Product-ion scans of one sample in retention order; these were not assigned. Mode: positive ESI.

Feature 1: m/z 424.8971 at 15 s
s [>25%]: 90.9768,220.9350,288.9223

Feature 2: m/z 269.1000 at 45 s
s [>25%]: 269.1001 | m [5-25%]: 120.0809,70.0655,84.0812,110.0715 | w [<5%]: 86.0969,129.1024,249.8329,177.1468

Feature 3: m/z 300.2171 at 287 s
s [>25%]: 256.1367,255.1334 | m [5-25%]: 91.8680,93.0702

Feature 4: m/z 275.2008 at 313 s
s [>25%]: 275.2007,106.0862,256.2635,81.0702,145.1008 | m [5-25%]: 133.1021,57.0703,105.0697,91.0544,147.1166,257.1889,159.1175,95.0857,88.0759,131.0858,135.1160,67.0547,168.0988,183.1182,161.1316,121.0642,70.0653,209.9219,85.0655

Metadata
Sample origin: Pseudomonas psychrophila
MS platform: Q Exactive
Preparation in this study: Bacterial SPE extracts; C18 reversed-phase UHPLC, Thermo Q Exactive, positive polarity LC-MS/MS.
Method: C18 RP, positive, Q Exactive
Dataset: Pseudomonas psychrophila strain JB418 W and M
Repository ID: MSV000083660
